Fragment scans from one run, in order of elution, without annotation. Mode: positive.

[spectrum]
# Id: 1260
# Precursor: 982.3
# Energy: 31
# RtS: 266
Mass | rel. int. [%]
----- | -----
892.7 | 33
894.5 | 33
899.2 | 42
913.8 | 43
915.1 | 33
933.3 | 34
936.7 | 90
937.5 | 43
938.2 | 90
951.0 | 29
956.6 | 34
960.1 | 36
962.9 | 39
964.0 | 56
965.1 | 37
966.9 | 63
968.2 | 100
969.0 | 37

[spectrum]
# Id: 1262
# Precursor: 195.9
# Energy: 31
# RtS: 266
Mass | rel. int. [%]
----- | -----
89.0 | 2
105.0 | 5
133.1 | 2
134.2 | 2
135.1 | 3
137.2 | 3
149.1 | 3
150.3 | 3
151.1 | 45
152.1 | 6
154.1 | 4
163.2 | 23
164.0 | 100
167.0 | 5
168.1 | 3
177.1 | 9
178.1 | 10
179.1 | 4

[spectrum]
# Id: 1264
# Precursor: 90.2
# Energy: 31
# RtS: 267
Mass | rel. int. [%]
----- | -----
57.1 | 1
58.1 | 3
60.5 | 6
61.1 | 11
62.0 | 96
72.1 | 100
73.1 | 1
90.1 | 3

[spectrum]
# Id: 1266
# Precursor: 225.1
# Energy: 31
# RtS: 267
Mass | rel. int. [%]
----- | -----
119.1 | 6
133.1 | 100
134.2 | 9
151.2 | 1
161.1 | 44
162.2 | 4
165.1 | 10
166.1 | 1
174.2 | 21
175.1 | 2
177.1 | 2
179.1 | 4
189.1 | 6
192.2 | 3
207.1 | 56
208.2 | 6

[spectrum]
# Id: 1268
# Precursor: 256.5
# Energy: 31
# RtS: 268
Mass | rel. int. [%]
----- | -----
198.1 | 21
199.2 | 40
210.1 | 18
211.1 | 69
212.1 | 14
213.0 | 42
214.1 | 13
224.3 | 33
225.1 | 46
227.0 | 56
228.2 | 19
229.0 | 27
237.4 | 13
238.1 | 64
239.1 | 100
242.1 | 14
242.9 | 16
256.2 | 20

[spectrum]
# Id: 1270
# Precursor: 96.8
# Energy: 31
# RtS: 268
Mass | rel. int. [%]
----- | -----
53.4 | 2
55.1 | 89
67.2 | 9
69.2 | 100
79.1 | 85
97.2 | 4

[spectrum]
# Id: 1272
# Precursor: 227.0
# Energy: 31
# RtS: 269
Mass | rel. int. [%]
----- | -----
119.1 | 6
120.2 | 7
133.1 | 77
134.2 | 100
135.2 | 6
161.2 | 24
162.1 | 52
163.2 | 4
166.1 | 11
167.2 | 6
174.2 | 13
175.2 | 24
180.1 | 5
190.1 | 8
193.1 | 4
195.2 | 6
208.1 | 70
209.1 | 76

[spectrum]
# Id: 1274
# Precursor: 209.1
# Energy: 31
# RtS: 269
Mass | rel. int. [%]
----- | -----
133.2 | 9
134.2 | 100
135.1 | 17

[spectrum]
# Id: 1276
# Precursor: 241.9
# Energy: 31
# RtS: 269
Mass | rel. int. [%]
----- | -----
225.1 | 100

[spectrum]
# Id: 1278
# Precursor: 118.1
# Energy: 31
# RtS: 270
Mass | rel. int. [%]
----- | -----
72.1 | 100
100.1 | 1

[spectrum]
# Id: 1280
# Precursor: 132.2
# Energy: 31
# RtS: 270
Mass | rel. int. [%]
----- | -----
86.2 | 100

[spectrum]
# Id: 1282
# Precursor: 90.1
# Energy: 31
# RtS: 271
Mass | rel. int. [%]
----- | -----
57.1 | 2
58.3 | 5
59.1 | 1
61.0 | 9
61.9 | 93
72.1 | 100
73.2 | 6
90.1 | 3

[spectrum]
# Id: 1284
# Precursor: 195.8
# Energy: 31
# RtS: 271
Mass | rel. int. [%]
----- | -----
89.2 | 5
133.3 | 5
134.1 | 3
135.1 | 5
137.2 | 4
149.2 | 5
150.2 | 4
151.1 | 42
152.1 | 5
153.1 | 4
154.1 | 5
163.1 | 28
164.0 | 100
167.1 | 9
168.2 | 4
177.1 | 20
178.1 | 15
179.1 | 5

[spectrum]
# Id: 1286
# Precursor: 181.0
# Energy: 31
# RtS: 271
Mass | rel. int. [%]
----- | -----
121.2 | 1
132.2 | 4
133.2 | 62
134.1 | 100
135.1 | 24
137.2 | 1
138.2 | 2
139.2 | 1
149.0 | 37
151.3 | 1
152.1 | 2
153.1 | 2
161.2 | 3
162.1 | 5
163.1 | 11
164.1 | 2

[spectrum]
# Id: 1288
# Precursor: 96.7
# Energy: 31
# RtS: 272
Mass | rel. int. [%]
----- | -----
55.1 | 100
67.1 | 7
69.1 | 96
79.1 | 80

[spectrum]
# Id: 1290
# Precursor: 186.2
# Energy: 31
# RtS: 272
Mass | rel. int. [%]
----- | -----
110.1 | 72
123.1 | 17
126.1 | 9
129.0 | 6
139.2 | 18
140.3 | 11
141.2 | 7
143.1 | 8
149.1 | 16
151.0 | 8
153.0 | 15
154.0 | 10
157.1 | 18
158.1 | 9
167.1 | 100
168.3 | 56
169.1 | 78
170.0 | 7

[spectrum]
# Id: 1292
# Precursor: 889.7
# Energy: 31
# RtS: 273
Mass | rel. int. [%]
----- | -----
542.2 | 11
660.4 | 9
693.6 | 10
772.1 | 10
778.3 | 12
808.1 | 24
844.6 | 17
845.7 | 100
847.3 | 23
848.2 | 10
870.6 | 10
871.6 | 25
872.5 | 9
873.2 | 14
873.9 | 9
874.8 | 13
876.2 | 10
878.8 | 11

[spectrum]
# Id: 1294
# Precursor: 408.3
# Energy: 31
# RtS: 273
Mass | rel. int. [%]
----- | -----
173.1 | 26
174.2 | 2
208.1 | 2
253.2 | 7
271.2 | 3
288.2 | 15
289.2 | 6
290.3 | 2
306.2 | 44
307.3 | 4
316.2 | 15
317.3 | 3
334.3 | 9
344.4 | 2
345.2 | 8
362.2 | 100
363.3 | 17
390.3 | 3

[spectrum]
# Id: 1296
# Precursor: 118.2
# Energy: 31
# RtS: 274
Mass | rel. int. [%]
----- | -----
72.1 | 100
100.0 | 1

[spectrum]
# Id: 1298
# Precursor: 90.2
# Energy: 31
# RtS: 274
Mass | rel. int. [%]
----- | -----
57.3 | 1
58.1 | 5
59.3 | 2
61.1 | 28
62.0 | 91
72.0 | 100
73.1 | 3
90.1 | 8

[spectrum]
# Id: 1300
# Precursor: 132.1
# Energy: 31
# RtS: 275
Mass | rel. int. [%]
----- | -----
86.3 | 100

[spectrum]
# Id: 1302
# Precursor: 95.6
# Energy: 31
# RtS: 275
Mass | rel. int. [%]
----- | -----
67.1 | 100
68.2 | 5
75.1 | 9

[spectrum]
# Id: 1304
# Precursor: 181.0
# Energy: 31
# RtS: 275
Mass | rel. int. [%]
----- | -----
121.2 | 1
123.1 | 1
132.3 | 4
133.2 | 68
134.1 | 100
135.1 | 22
138.1 | 1
149.1 | 28
152.1 | 2
153.1 | 1
160.9 | 3
162.1 | 6
163.1 | 9
164.2 | 1

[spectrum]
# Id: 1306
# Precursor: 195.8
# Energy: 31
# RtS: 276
Mass | rel. int. [%]
----- | -----
89.1 | 3
133.1 | 4
134.2 | 2
135.2 | 3
137.1 | 4
149.0 | 5
150.1 | 3
151.1 | 25
152.1 | 2
153.3 | 2
154.2 | 5
163.0 | 22
164.0 | 100
166.9 | 6
168.1 | 2
177.1 | 15
178.1 | 14
179.1 | 4

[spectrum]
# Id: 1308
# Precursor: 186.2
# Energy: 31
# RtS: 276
Mass | rel. int. [%]
----- | -----
110.1 | 98
123.2 | 8
126.2 | 17
139.2 | 17
140.2 | 14
141.1 | 14
143.0 | 9
149.1 | 11
151.1 | 9
153.1 | 16
154.1 | 11
155.1 | 9
157.1 | 20
158.1 | 10
159.1 | 9
167.1 | 100
168.2 | 36
169.1 | 66

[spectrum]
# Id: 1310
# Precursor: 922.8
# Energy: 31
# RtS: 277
Mass | rel. int. [%]
----- | -----
541.7 | 32
608.7 | 34
691.3 | 27
705.0 | 48
707.6 | 28
731.5 | 36
793.4 | 30
810.8 | 79
839.9 | 39
850.6 | 28
876.3 | 37
903.6 | 89
904.7 | 59
905.7 | 44
908.6 | 40
910.0 | 33
913.1 | 100
922.6 | 28

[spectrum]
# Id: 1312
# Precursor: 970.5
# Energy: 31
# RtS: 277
Mass | rel. int. [%]
----- | -----
726.5 | 20
761.0 | 32
891.8 | 29
901.5 | 20
903.8 | 51
916.6 | 26
924.8 | 42
942.2 | 22
944.7 | 23
945.6 | 23
947.2 | 23
948.8 | 20
950.4 | 28
951.4 | 50
952.4 | 100
953.6 | 21
959.9 | 44
960.7 | 50

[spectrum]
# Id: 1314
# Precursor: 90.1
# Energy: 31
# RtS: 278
Mass | rel. int. [%]
----- | -----
57.2 | 2
58.1 | 4
60.0 | 2
61.3 | 33
62.1 | 54
72.1 | 100
72.9 | 2
75.0 | 1
83.2 | 1
90.1 | 3

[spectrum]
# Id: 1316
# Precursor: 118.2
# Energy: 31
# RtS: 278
Mass | rel. int. [%]
----- | -----
72.1 | 100
100.1 | 1

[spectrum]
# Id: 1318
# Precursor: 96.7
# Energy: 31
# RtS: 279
Mass | rel. int. [%]
----- | -----
55.1 | 86
65.1 | 3
67.1 | 16
68.2 | 18
69.1 | 83
70.2 | 2
79.1 | 100

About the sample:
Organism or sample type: Rattus norvegicus
MS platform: Thermo Q Exactive Orbitrap
Run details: material: brain tissue; method: positive mode, reversed phase C18-PFP; chromatography: Reversed phase; ACE Excel 2 C18-PFP (100 x 2.1mm, 2um)
Data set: Cocaine administration and withdrawal
